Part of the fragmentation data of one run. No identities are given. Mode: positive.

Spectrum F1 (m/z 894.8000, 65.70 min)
549.5673 48
551.5967 34
575.6053 85
577.6191 100
593.5981 6
611.5718 8
613.5657 6
637.5861 7
639.6029 6
831.8456 35

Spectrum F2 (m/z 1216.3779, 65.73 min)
329.2655 36
599.3130 42
610.4351 39
842.7729 52
962.9309 31
991.9825 36
1131.3104 37
1139.8936 31
1172.0442 47
1199.6611 100

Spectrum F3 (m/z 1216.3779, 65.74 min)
879.5372 60
887.8788 57
924.2124 82
927.8599 71
987.9181 72
999.3999 65
1153.2062 100
1156.1044 54
1162.6392 58
1198.4183 65

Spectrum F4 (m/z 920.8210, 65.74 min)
184.0722 100
305.2455 15
317.2064 51
318.2091 16
319.2223 21
637.4759 40
638.4804 73
639.4979 10
640.4948 26
664.4980 11

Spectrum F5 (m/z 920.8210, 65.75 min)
575.5504 91
577.5747 41
601.5817 72
603.6058 49
619.5994 6
638.5511 9
835.8040 5
839.8218 10
857.8405 100
902.8489 12

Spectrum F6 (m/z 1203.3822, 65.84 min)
325.1879 24
685.6558 39
921.0562 28
978.0630 28
1013.1195 26
1029.9814 25
1127.5869 29
1146.2035 28
1186.3154 100
1187.0319 39

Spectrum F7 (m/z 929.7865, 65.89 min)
630.5577 30
631.4003 24
645.7247 20
869.9578 40
870.8894 31
871.8525 50
897.8815 48
911.3218 19
911.9424 100
912.9901 45

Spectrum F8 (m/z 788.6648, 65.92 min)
183.9882 100
489.4160 34
491.4262 29
547.5028 18
549.5148 31
573.4974 17
601.5220 82
603.5801 21
647.6576 19
771.6818 62

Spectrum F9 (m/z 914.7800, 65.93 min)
593.6285 12
599.6105 49
601.6163 24
615.5812 45
617.5975 68
641.6172 10
879.8444 100
882.8557 70
896.9124 27
897.8572 94

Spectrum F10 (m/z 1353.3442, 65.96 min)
341.0879 48
355.1461 100
356.2324 21
371.1337 38
429.2124 62
430.2747 40
445.1082 29
446.2920 25
503.2165 25
1335.3917 33

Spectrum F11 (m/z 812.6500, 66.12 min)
184.0298 17
605.7000 5
627.6337 100
671.7556 5
725.5742 7
752.7266 11
753.6323 22
793.9191 5
794.9518 11
795.7461 23

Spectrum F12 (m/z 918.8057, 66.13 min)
575.5134 58
577.5537 28
591.5410 90
593.5652 21
603.6326 17
617.5757 100
618.6593 10
619.5704 54
855.9420 11
873.8657 20

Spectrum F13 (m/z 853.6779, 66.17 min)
120.9654 5
162.9542 7
164.0072 17
184.0723 100
185.0766 13
597.4775 6
670.5998 8
690.6443 18
712.6268 27
794.5827 5

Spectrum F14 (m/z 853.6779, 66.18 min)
184.0042 7
571.5920 4
597.5459 14
711.8922 7
712.7367 100
793.7118 5
794.6747 87
810.7426 34
835.8717 23
836.8936 6

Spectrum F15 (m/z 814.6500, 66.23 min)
184.0280 100
184.9717 12
493.4799 10
573.5769 12
575.6000 45
599.6550 11
629.6074 28
795.8168 12
796.8875 23
797.7970 59

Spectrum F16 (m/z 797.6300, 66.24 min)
95.0852 4
109.1010 4
123.1161 3
184.0724 40
196.0719 7
197.0799 86
198.0832 26
199.0850 3
235.0956 3
797.6325 100

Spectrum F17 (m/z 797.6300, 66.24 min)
197.0218 100
198.0117 35
599.6182 14
600.6007 23
714.6334 15
715.7057 17
738.6599 30
764.6991 17
765.6975 33
779.7260 22

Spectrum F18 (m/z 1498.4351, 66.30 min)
599.7023 42
601.7089 38
838.9152 30
873.5918 70
880.1302 44
897.5952 100
902.9795 40
923.6948 53
1246.5585 26
1481.0933 36

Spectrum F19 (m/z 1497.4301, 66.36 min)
623.5828 39
874.4672 31
877.6862 36
878.4751 37
895.4276 44
897.0020 91
897.6560 100
898.5789 46
906.4022 36
1214.6659 33

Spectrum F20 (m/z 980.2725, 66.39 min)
149.0442 88
221.0832 90
225.0419 59
239.0936 42
281.0500 74
299.0605 100
341.0165 66
355.0683 94
359.0271 98
415.0352 49

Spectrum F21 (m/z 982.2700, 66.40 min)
149.0440 100
221.0830 90
225.0417 62
239.0935 45
281.0495 66
299.0602 96
341.0162 51
355.0680 75
356.0680 35
359.0260 69

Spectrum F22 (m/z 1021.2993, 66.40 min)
739.7509 28
840.0587 29
893.9484 29
916.9937 38
944.7313 44
958.1796 27
962.7405 30
976.6931 28
979.2378 27
1003.3877 100

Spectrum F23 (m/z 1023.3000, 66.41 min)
528.3860 23
658.7854 15
684.4900 19
698.6249 17
849.7715 17
874.8156 15
965.1248 27
968.0001 19
1005.1377 100
1005.8605 20

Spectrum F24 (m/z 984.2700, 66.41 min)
149.0440 100
221.0833 57
225.0416 61
239.0938 34
281.0494 48
299.0604 68
300.0606 35
301.0574 38
359.0272 38
361.0239 44

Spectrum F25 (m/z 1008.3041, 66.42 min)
281.1569 23
355.1143 20
429.1490 35
837.8030 19
922.8695 19
945.1426 20
950.0682 24
976.0034 27
990.0411 100
990.9116 25

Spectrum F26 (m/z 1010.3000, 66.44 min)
313.3610 33
399.1099 31
505.1148 31
563.2661 33
840.9928 45
864.0081 58
965.3341 41
976.0114 38
992.0446 100
993.1366 84

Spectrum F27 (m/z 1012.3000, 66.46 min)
451.4261 23
505.3977 25
819.6722 20
906.8176 20
950.2062 23
952.2252 68
954.9254 31
970.8850 26
994.0729 100
995.0635 54

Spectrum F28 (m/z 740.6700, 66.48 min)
439.4048 22
440.3938 40
441.4107 32
465.4199 23
466.4279 68
467.4319 70
551.5228 20
578.5808 44
579.5645 100
723.7107 24

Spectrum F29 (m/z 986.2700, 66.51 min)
281.0355 59
283.0490 80
357.0885 50
430.1285 46
431.1154 100
432.1278 91
433.1143 75
505.1343 77
506.1490 63
507.1367 76

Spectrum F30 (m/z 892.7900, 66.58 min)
577.6268 20
591.6147 36
592.6118 29
593.6239 38
595.5950 20
597.5769 30
605.6418 14
618.6669 20
619.6398 37
875.8083 100

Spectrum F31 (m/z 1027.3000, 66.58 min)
505.3155 20
864.8356 28
887.1310 17
910.0376 28
939.0068 29
955.9871 24
966.8203 48
967.9399 27
1009.0255 100
1009.8751 41

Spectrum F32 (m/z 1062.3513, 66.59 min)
741.9653 21
758.8165 18
849.6431 17
899.8578 21
916.6187 18
969.9620 18
1003.8431 17
1044.0750 100
1044.8939 19
1045.8866 19

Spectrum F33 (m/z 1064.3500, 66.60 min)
597.9058 21
628.7208 20
656.6355 23
779.6288 18
849.8782 24
1003.7402 28
1004.8824 23
1034.8384 25
1046.0250 62
1047.0459 100

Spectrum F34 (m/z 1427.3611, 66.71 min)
423.4466 10
547.2166 6
549.5858 13
577.5927 45
833.5038 5
846.6655 8
850.8873 18
851.6226 100
1080.0127 7
1196.2676 8

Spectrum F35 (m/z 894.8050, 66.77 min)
95.0852 6
107.0854 3
109.1010 3
121.1007 3
124.9990 3
184.0722 100
577.5198 4
597.4781 5
599.4952 4
613.4746 4

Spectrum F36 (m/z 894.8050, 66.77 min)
577.6031 91
578.6010 33
579.5981 37
595.5809 30
597.5627 33
613.5996 44
620.6436 34
621.6046 67
639.5641 40
877.8604 100

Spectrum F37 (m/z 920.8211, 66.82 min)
575.7040 25
577.5749 81
593.5888 39
603.5269 76
605.6970 24
619.5963 100
620.6111 17
621.5635 28
835.7494 28
857.8579 26

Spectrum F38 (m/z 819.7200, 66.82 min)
184.0722 100
185.0759 21
186.0766 12
226.1318 2
520.4502 2
522.4554 3
556.1425 2
573.5642 2
594.2067 2
624.3961 2

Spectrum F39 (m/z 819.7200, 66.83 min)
184.0263 50
520.5167 23
521.5135 31
522.5170 20
547.5950 25
575.5948 20
576.6482 20
601.6547 21
801.8115 63
802.7927 100

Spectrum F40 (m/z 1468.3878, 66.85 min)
599.7013 67
734.6423 62
815.7401 65
816.5826 58
866.7520 100
886.8523 78
1214.9027 44
1227.0748 60
1231.1447 94
1251.0779 67

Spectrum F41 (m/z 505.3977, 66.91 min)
281.0062 24
282.0833 17
283.0050 37
417.0751 20
445.4368 15
459.5006 17
460.3846 22
487.4491 100
488.3546 31
496.8443 14

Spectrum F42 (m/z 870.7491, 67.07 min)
95.0854 4
109.1010 4
184.0723 100
185.0766 7
275.1993 11
276.2032 5
319.2227 20
320.2246 4
613.4772 25
614.4803 13

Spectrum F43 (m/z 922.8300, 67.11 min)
575.5648 30
577.6044 72
579.6420 24
603.6322 29
605.6404 28
621.6382 30
639.5662 20
640.6427 35
837.7695 100
859.8735 22

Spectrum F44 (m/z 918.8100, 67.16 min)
577.6639 42
591.5721 25
597.6108 17
599.5679 14
603.6060 39
617.6432 64
619.6027 100
621.3965 17
873.8596 14
901.8228 67

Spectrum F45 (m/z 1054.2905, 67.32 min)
149.0441 62
221.0832 68
225.0417 46
239.0936 37
281.0498 50
285.0082 35
299.0603 73
341.0163 34
355.0682 100
359.0269 58

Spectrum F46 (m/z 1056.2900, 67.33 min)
149.0440 87
221.0828 96
225.0415 63
281.0495 62
285.0081 44
299.0600 78
355.0681 100
356.0687 42
357.0658 45
359.0268 57

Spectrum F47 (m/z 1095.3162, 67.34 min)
513.6545 24
724.8110 22
740.0452 17
1008.4742 23
1022.1200 22
1033.2614 35
1035.4053 23
1037.1799 42
1049.5726 26
1078.2037 100

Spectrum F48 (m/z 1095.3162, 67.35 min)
981.0516 21
993.3849 19
1007.2645 37
1033.2992 24
1034.2179 22
1035.9672 30
1037.1311 20
1059.2809 21
1077.2050 100
1078.2386 59

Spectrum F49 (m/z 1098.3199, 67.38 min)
266.7442 44
334.3595 54
371.2429 76
429.1409 60
445.1535 44
503.3367 100
882.1680 48
944.1361 55
997.0112 63
1071.8529 87

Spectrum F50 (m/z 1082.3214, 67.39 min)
281.0528 17
347.3834 14
355.0319 19
429.1492 23
837.7561 30
993.0098 15
1022.1085 39
1036.3025 32
1064.0635 100
1065.0439 55

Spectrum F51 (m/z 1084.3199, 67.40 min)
430.2388 17
727.5747 15
800.6246 17
852.0513 16
951.8630 28
1024.2111 27
1038.7474 26
1039.3988 31
1066.0594 100
1067.0645 22

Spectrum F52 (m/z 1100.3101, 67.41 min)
372.1944 63
429.2958 65
446.8644 75
747.8521 53
837.6307 56
1041.0466 68
1051.5233 61
1064.1725 100
1082.1429 95
1082.9471 97

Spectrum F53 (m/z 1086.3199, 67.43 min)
342.9429 46
444.2676 38
503.1622 46
651.6409 41
925.9653 66
998.4771 43
1012.0900 78
1026.3173 77
1041.2506 38
1068.1461 100

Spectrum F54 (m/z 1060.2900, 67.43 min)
149.0442 100
221.0833 72
223.0795 45
225.0418 48
299.0602 60
301.0573 64
356.0680 54
357.0663 87
358.0662 45
361.0242 50

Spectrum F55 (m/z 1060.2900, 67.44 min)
281.0607 38
282.0540 38
283.0427 52
355.0872 55
356.0827 61
357.1005 100
358.0756 66
359.0651 46
431.1250 50
505.1541 42

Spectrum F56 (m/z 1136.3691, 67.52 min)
837.8650 17
879.8528 18
1062.1592 17
1074.1742 40
1076.0854 27
1078.2269 21
1100.4246 16
1118.1132 100
1119.0500 64
1120.0643 17

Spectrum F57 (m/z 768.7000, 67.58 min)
468.4864 27
494.5141 57
495.5173 79
496.5255 43
497.5348 48
522.5558 77
523.5519 100
550.5693 37
551.5978 54
579.5996 39

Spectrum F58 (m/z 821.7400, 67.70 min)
521.5963 8
522.5823 6
547.5560 13
548.5635 58
549.5596 100
550.5865 64
576.6172 5
577.5895 7
803.7750 20
804.8170 27

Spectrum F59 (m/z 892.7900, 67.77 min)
547.5139 22
575.5585 21
577.5728 100
591.5349 51
593.5710 58
601.5568 50
605.6158 25
619.5809 97
857.8208 62
875.8325 85

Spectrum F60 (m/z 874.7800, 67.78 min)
569.4940 19
570.5979 13
593.5284 10
594.5057 6
617.5020 8
619.5330 14
620.5115 11
645.4994 10
646.5493 7
874.7721 100

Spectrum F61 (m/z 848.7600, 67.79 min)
544.5313 56
591.5261 100
592.5975 94
593.5516 84
597.6626 61
598.5844 68
619.5376 59
789.5955 57
830.9685 89
831.9005 62

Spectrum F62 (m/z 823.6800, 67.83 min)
541.5531 18
543.5363 26
547.5591 11
569.5707 100
570.5311 13
573.5762 4
595.5818 33
596.5726 5
597.5801 12
623.6239 10

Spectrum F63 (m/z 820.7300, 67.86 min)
521.4974 29
522.5139 43
523.5294 29
547.5204 39
548.5318 100
549.5251 84
574.5677 51
575.5361 49
802.7208 36
803.7526 81

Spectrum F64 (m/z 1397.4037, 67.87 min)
569.4948 19
761.5930 22
839.8807 29
915.7607 33
1034.0649 48
1038.3071 32
1126.2820 39
1204.2274 23
1349.1813 100
1380.4149 47

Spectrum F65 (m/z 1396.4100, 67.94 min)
892.3242 5
950.0477 6
1049.9470 12
1347.5847 100
1378.5193 17

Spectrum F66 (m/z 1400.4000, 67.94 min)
805.4932 12
850.2432 3
1055.5906 16
1340.2411 23
1351.5002 100
1356.4545 6

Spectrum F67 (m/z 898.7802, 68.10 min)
95.0853 46
184.0707 42
275.1996 48
303.2305 100
573.4734 48
575.5020 44
597.4877 53
613.4835 32
641.5096 58
645.4886 46

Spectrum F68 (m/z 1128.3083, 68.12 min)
149.0441 82
221.0831 97
225.0418 75
239.0935 47
281.0500 56
285.0084 45
299.0602 82
341.0161 48
355.0682 100
359.0268 79

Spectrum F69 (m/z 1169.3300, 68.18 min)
865.3593 18
922.9576 21
1090.2156 27
1107.2274 26
1108.4126 34
1109.1117 29
1123.3654 23
1137.2405 18
1151.0229 100
1152.2761 69

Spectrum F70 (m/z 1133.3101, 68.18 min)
149.0441 100
221.0835 62
222.0841 31
225.0418 62
239.0938 33
281.0499 35
285.0082 44
287.0056 34
299.0607 48
301.0573 36

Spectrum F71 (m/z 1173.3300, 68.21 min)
354.9923 98
358.3150 60
825.8961 66
880.9524 64
891.8375 69
912.7042 68
919.6532 100
981.9982 97
1106.1011 67
1138.3188 60

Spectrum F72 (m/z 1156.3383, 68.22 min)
281.0609 16
341.0780 19
355.1376 16
429.1227 54
1096.3060 24
1111.4287 27
1120.9229 19
1138.1124 100
1139.1921 29
1156.3344 38

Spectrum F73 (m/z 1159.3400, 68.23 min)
283.3358 31
355.4158 51
429.1523 55
939.2150 29
1072.3571 28
1096.2046 66
1110.8331 33
1114.1715 100
1141.2562 77
1141.9901 53

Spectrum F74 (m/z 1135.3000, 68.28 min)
355.0992 48
356.0740 45
357.0372 89
358.0133 65
359.0803 48
429.2012 40
430.1703 45
431.0690 100
432.1043 94
433.1155 79

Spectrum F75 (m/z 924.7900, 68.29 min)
577.5380 41
602.5867 42
603.6923 26
604.6871 28
639.5409 32
640.6616 39
641.6898 33
642.6158 44
907.0505 89
907.9741 100

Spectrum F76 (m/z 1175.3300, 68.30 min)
429.2512 29
589.6230 24
781.5616 41
984.6409 41
1042.8932 23
1112.4158 23
1115.2238 31
1140.0021 24
1157.3469 100
1158.1536 56

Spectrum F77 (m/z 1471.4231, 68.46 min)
574.1074 6
597.5935 6
599.6637 26
849.8329 16
873.5797 61
1412.8572 6
1414.4276 7
1422.8269 56
1423.6060 100
1424.2866 8

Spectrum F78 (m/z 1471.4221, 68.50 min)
575.1949 21
896.8738 32
935.0505 12
1052.4148 11
1107.1809 10
1200.4974 17
1409.7507 14
1421.7584 29
1422.5278 100
1435.2488 14

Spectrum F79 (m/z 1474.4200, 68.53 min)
873.5913 41
874.8406 19
875.5748 79
897.8007 20
1096.2936 20
1191.8805 17
1203.6753 21
1246.3108 20
1425.3478 100
1456.2278 43

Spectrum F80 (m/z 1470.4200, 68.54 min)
648.3542 16
869.5870 9
871.5775 9
984.8164 10
1125.5243 21
1199.5404 52
1256.3405 15
1338.1600 18
1419.7413 11
1421.4637 100

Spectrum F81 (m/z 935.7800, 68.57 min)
601.6047 23
602.5934 43
635.6206 10
636.5834 19
637.5836 7
638.5510 15
900.8090 7
918.0278 5
918.8696 100
919.5315 4

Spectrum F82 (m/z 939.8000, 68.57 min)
135.1492 30
295.0060 31
305.9803 63
403.6653 41
601.5109 76
623.4986 66
635.5027 58
637.5120 43
657.4809 100
659.5009 64

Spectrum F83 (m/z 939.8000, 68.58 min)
601.6844 10
623.5468 82
641.4394 10
657.5994 78
659.6487 45
683.6371 12
879.6102 25
880.7434 11
921.8784 100
922.8484 31

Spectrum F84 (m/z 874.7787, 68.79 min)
95.0853 66
110.1070 36
184.0726 62
549.4813 86
552.5016 43
571.4637 87
575.4911 57
577.5001 52
619.4626 100
621.4789 96

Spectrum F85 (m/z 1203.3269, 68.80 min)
149.0441 100
221.0829 73
225.0416 84
239.0935 37
281.0498 60
285.0081 58
299.0600 84
341.0162 39
344.9745 31
359.0266 63

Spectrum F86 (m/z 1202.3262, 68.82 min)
149.0441 85
221.0832 100
225.0418 79
239.0936 51
281.0498 74
285.0081 44
299.0603 96
341.0163 60
355.0680 94
359.0269 88

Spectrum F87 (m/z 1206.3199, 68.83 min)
281.1340 62
355.0580 100
356.1173 82
357.0777 82
429.1586 89
430.2018 90
431.2649 91
432.1729 56
504.2136 58
505.1848 81

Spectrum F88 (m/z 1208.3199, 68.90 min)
281.0175 52
343.0411 53
355.1033 57
357.0225 74
358.0118 55
430.1079 66
431.0874 100
432.0153 73
433.1168 56
505.1035 48

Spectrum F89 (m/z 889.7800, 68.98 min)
576.5774 18
589.4751 22
590.5276 40
591.6314 13
592.5912 23
616.6609 13
617.6407 14
618.6412 30
854.8453 42
872.7534 100

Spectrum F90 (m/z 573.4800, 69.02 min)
219.1609 17
237.1921 56
245.1811 27
263.1991 62
311.2410 34
319.2728 100
337.2654 24
481.4586 19
499.4652 55
517.4713 54

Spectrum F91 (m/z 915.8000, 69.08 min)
574.6442 7
575.5544 9
604.6733 7
615.9514 7
616.5912 13
855.9976 14
880.9348 11
897.1277 7
897.9948 26
898.8741 100

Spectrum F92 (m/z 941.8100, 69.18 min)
575.7435 21
601.6615 26
613.7524 23
661.5784 37
687.2808 14
881.7628 32
882.8993 33
900.1748 14
923.9622 100
924.8553 30

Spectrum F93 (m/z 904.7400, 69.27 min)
599.6396 5
600.6058 2
601.6649 8
602.6301 4
621.6052 72
622.6108 34
623.6047 100
624.5837 48
625.5940 6
626.6309 2

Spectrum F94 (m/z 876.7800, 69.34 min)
576.5970 17
577.5760 22
578.5940 25
579.6000 21
597.5774 14
601.5552 15
602.6128 24
603.5728 22
621.5806 15
859.8591 100

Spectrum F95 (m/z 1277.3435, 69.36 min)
281.1024 51
341.1165 45
355.0847 73
356.1118 42
357.1819 28
429.1047 100
430.1622 40
431.1866 29
503.1374 57
505.2288 33

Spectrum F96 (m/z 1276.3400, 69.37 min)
281.0151 42
324.9629 14
326.9538 10
340.9707 42
355.0411 100
415.0750 8
429.0443 96
503.1308 52
577.2408 8
1243.1909 10

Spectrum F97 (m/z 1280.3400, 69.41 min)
281.1104 48
283.0716 38
340.9685 34
355.0855 100
356.0739 87
357.1624 82
429.0745 52
430.1599 52
431.1082 74
1247.1134 42

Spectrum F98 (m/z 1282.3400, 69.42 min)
341.0173 43
355.0647 61
356.1736 56
357.1545 77
358.2054 51
429.2698 45
430.2020 40
431.1689 100
432.1615 54
505.1624 41

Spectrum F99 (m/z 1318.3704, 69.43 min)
439.5266 19
453.1876 20
615.4327 28
913.2544 33
1001.8314 37
1004.1440 33
1151.2460 25
1259.2709 45
1274.3756 25
1301.4783 100

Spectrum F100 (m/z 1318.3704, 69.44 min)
417.3820 43
839.8011 84
1036.6538 99
1062.1818 61
1063.0587 55
1118.4509 58
1259.5603 67
1260.4761 100
1264.4523 54
1273.5454 77

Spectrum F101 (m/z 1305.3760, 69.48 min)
655.7021 27
667.6682 27
893.9615 35
1097.1908 37
1163.2156 44
1209.0286 54
1218.3365 46
1271.2543 36
1288.1877 100
1289.3395 57

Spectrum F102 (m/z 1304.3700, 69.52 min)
637.4678 34
701.7139 22
909.1630 41
1091.0052 42
1192.3014 57
1242.4075 35
1261.0992 39
1268.5691 36
1286.5083 100
1287.6406 20

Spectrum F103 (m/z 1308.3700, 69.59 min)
578.3047 13
843.7537 18
983.9742 19
1221.0739 15
1228.4396 13
1249.3292 24
1262.3229 34
1266.0427 31
1290.4932 100
1291.2825 52

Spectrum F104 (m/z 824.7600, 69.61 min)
524.5721 32
525.5499 25
549.6077 34
550.6021 100
551.5804 90
552.5829 23
553.5896 19
578.6135 43
579.5995 42
807.8750 13

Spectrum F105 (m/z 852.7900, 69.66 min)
551.5530 73
552.5986 80
553.6357 51
571.6248 42
577.5561 48
578.5575 86
579.6055 100
580.5670 70
581.5657 42
835.8203 48

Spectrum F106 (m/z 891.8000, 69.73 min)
575.6261 29
576.6239 31
591.5814 44
592.5907 100
609.6016 38
611.6058 40
620.5780 49
623.6581 33
856.9742 32
874.8959 37

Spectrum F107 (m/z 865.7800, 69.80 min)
339.2418 31
509.5332 37
527.5875 100
529.5579 25
566.6495 22
583.6238 48
591.6180 20
592.5709 48
809.9004 20
847.8777 46

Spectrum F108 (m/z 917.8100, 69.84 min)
575.6924 39
576.5896 53
577.6293 36
604.6432 60
618.6388 70
620.6259 44
661.6772 48
857.8746 43
900.0027 75
900.9281 100

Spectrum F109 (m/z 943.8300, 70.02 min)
576.6700 29
577.5722 23
578.6731 29
602.7074 44
661.6321 37
687.7406 23
885.0175 32
911.8394 23
926.0271 100
927.0696 26

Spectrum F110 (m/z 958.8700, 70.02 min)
575.7032 21
577.7584 22
601.7321 16
617.7531 26
690.6513 16
843.0276 18
899.9849 17
915.3293 16
923.0195 16
940.8973 100

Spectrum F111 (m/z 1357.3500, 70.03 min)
281.2557 34
344.1802 57
355.9755 59
357.0924 57
506.4415 77
652.2289 82
1232.9077 67
1297.9929 100
1321.4155 39
1329.5825 61

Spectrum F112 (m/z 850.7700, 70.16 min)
550.5481 13
551.5761 27
552.5800 34
553.5564 43
575.6066 23
576.5709 79
577.5651 100
578.5636 17
579.5707 16
833.7799 15

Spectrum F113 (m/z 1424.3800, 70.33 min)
327.0035 9
341.0648 22
355.0295 36
415.0102 8
429.1548 100
503.7978 16
1196.5798 6
1364.4196 8
1406.2302 7
1415.5455 11

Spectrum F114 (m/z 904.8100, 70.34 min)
603.5660 30
604.5959 29
605.5975 34
606.6044 19
607.6162 20
621.5469 20
623.5492 37
625.5802 28
649.5518 22
887.8804 100

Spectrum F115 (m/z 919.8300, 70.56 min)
578.5271 18
580.5784 22
601.6243 33
620.6871 23
623.5909 100
637.6787 81
639.6924 60
663.7500 21
901.9878 47
902.9677 16

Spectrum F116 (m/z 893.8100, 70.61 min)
577.6738 23
578.5762 50
592.5674 19
594.6486 24
611.6582 20
619.6158 33
620.6565 100
637.5060 14
875.8729 60
876.8846 31

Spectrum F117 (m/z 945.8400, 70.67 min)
350.3856 36
577.6904 89
578.6177 90
603.7729 54
604.6698 85
661.6160 30
663.7562 62
689.8401 99
900.8834 52
928.0269 100

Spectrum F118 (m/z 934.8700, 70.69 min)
311.3386 39
591.5489 37
619.6343 100
624.6116 33
626.6871 30
635.7080 79
651.7373 41
652.7021 69
916.9481 54
917.9508 51

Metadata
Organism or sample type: Mus musculus
MS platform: LTQ Orbitrap Velos
Preparation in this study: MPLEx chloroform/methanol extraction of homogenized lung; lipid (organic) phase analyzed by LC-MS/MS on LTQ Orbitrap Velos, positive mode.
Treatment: mock infection (PBS)
Method: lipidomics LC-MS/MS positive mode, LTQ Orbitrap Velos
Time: 1 days
Material: lung
Study: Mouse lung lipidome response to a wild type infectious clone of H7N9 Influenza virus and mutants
